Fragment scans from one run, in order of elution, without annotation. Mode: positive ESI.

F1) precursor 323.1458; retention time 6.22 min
155.0867|2; 183.0806|2;
209.0785|2; 211.0738|3;
239.0703|5; 255.0662|2;
270.0759|2; 271.0930|3;
280.1308|15; 281.0765|22;
282.0827|6; 285.1159|3;
290.0791|5; 291.0225|2;
297.1114|5; 299.0836|3;
321.1495|3; 323.1465|100

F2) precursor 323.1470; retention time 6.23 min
211.0758|3; 213.0545|2;
239.0691|5; 255.0635|3;
259.0976|2; 264.0857|2;
270.0802|3; 280.1333|7;
281.0786|31; 281.1296|3;
282.0817|6; 285.1147|3;
290.0833|3; 295.0780|3;
297.1095|4; 299.0957|3;
306.1099|4; 323.1470|100

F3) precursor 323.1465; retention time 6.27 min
141.0196|2; 161.1350|2;
183.0776|2; 196.0840|2;
201.1631|6; 203.0318|3;
217.0477|3; 227.0690|3;
239.0653|3; 241.0472|5;
253.0867|3; 255.0668|2;
265.1003|2; 281.0789|35;
282.0829|9; 285.1125|3;
306.1080|2; 323.1459|100

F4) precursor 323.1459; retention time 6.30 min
159.0446|1; 203.0324|2;
211.0763|2; 219.1702|1;
253.0853|1; 255.0655|2;
270.0784|1; 271.0973|2;
281.0784|26; 282.0854|4;
290.0800|2; 297.1120|2;
299.0930|5; 300.0846|1;
321.1438|2; 321.1967|1;
321.2305|2; 323.1467|100

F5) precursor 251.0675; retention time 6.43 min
119.0819|9; 123.0797|9;
125.0555|14; 125.0990|8;
163.1052|10; 169.0485|12;
179.1413|9; 187.0301|8;
189.9782|4; 190.8508|8;
193.0821|6; 195.0655|7;
207.1002|9; 218.0681|9;
251.0678|100

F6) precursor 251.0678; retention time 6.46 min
91.0536|10; 109.0659|12;
137.0548|9; 147.1198|8;
153.0156|5; 158.0328|10;
177.0543|12; 178.0464|9;
184.9590|7; 187.1440|5;
191.1859|9; 195.0643|11;
222.0862|11; 225.0371|8;
228.9786|8; 236.1432|11;
251.0687|100

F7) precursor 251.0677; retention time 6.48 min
125.1351|8; 133.1028|13;
144.0244|10; 144.0531|10;
145.1032|7; 149.0184|13;
166.0637|3; 182.0447|12;
186.0461|10; 189.0775|11;
192.9383|10; 217.1932|10;
218.0798|6; 234.0380|9;
251.0660|100

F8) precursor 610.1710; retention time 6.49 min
203.0321|17; 244.0638|14;
272.0561|35; 273.0619|23;
274.0667|6; 281.0750|7;
295.0859|6; 299.0891|6;
310.1034|12; 323.0924|7;
338.1097|21; 339.1215|15;
340.1205|6; 349.1416|100;
350.1455|28; 351.1279|8;
607.3935|9; 610.1728|64

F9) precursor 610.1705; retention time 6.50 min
203.0327|15; 217.0465|5;
219.0622|15; 230.0378|7;
244.0588|11; 272.0547|28;
273.0616|17; 274.0658|12;
281.0770|16; 282.0797|5;
323.0894|6; 338.1087|23;
339.1197|15; 340.1270|6;
349.1431|100; 350.1442|32;
351.1406|11; 610.1721|51

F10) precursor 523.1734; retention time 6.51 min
100.0509|8; 196.1093|9;
224.1080|10; 229.0825|8;
236.1471|7; 249.1080|8;
259.0952|7; 265.0814|54;
266.0894|15; 267.0991|14;
269.2092|8; 281.0794|19;
293.2041|15; 321.1916|9;
505.1580|23; 520.3448|11;
521.1606|11; 523.1746|100

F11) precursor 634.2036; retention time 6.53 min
87.0420|6; 105.0384|5;
154.9407|6; 279.1935|5;
281.0789|85; 282.0805|19;
294.0732|14; 297.1324|5;
298.9824|8; 299.0862|5;
323.1408|7; 324.1227|100;
325.1206|9; 327.1674|7;
354.1298|21; 376.1191|61;
377.1163|22; 491.2212|5

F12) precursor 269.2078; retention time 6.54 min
107.0848|2; 115.0526|1;
125.0921|1; 135.0795|3;
145.1045|2; 153.0644|2;
161.1055|2; 182.1228|1;
183.0364|1; 183.0690|1;
187.1487|2; 199.0574|2;
202.0052|2; 206.9995|2;
211.0711|2; 243.1277|2;
267.0954|2; 269.2083|100

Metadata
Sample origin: Citrus sinensis
MS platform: maXis 4G
Preparation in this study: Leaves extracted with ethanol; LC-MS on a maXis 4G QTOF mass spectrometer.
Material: leaf
Method: maXis 4G LC-MS
Extract: ethanol
Data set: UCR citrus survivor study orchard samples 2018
